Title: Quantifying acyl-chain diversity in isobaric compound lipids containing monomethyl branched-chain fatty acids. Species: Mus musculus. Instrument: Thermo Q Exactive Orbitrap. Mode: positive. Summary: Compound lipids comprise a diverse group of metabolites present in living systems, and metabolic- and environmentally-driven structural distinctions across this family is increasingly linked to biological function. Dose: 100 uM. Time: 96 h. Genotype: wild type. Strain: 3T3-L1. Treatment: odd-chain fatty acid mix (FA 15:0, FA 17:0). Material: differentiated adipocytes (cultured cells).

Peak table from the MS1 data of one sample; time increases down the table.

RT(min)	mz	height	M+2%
27.95	605.5497	1.3e6	-
27.95	934.9159	7.0e5	-
27.97	862.8216	3.1e6	24
27.98	972.8942	3.0e6	33
27.98	894.8449	6.5e5	-
27.98	867.7775	5.6e5	-
28.00	579.5675	7.9e5	-
28.06	565.5544	3.9e6	9
28.06	523.5079	3.3e6	8
28.06	807.7787	2.8e6	18
28.06	894.8838	2.0e6	18
28.06	565.5196	1.6e6	10
28.06	908.8994	1.4e6	20
28.06	853.8397	1.1e6	6
28.06	866.8522	1.0e6	16
28.06	951.8346	1.0e6	22
28.06	880.8683	9.5e5	18
28.06	845.7352	6.6e5	-
28.06	1016.9568	5.0e5	25
28.06	928.8687	3.9e5	-
28.06	580.5731	3.7e5	-
28.06	1030.9728	3.7e5	32
28.08	579.5340	1.7e6	9
28.08	872.8208	5.5e5	-
28.10	836.8055	2.1e6	-
28.10	841.7608	5.2e5	-
28.14	878.8145	1.1e6	-
28.14	904.8270	3.9e5	-
28.16	902.8536	8.6e5	-
28.17	940.8690	5.0e5	-
28.19	876.8001	1.2e6	-
28.19	862.7846	1.1e6	-
28.19	860.7694	3.9e5	-
28.22	890.8534	3.1e6	-
28.22	925.8188	1.1e6	22
28.22	895.8083	8.1e5	22
28.22	990.9416	5.4e5	28
28.28	1105.0101	3.6e5	37
28.32	591.5705	3.3e6	10
28.32	563.5392	2.9e6	-
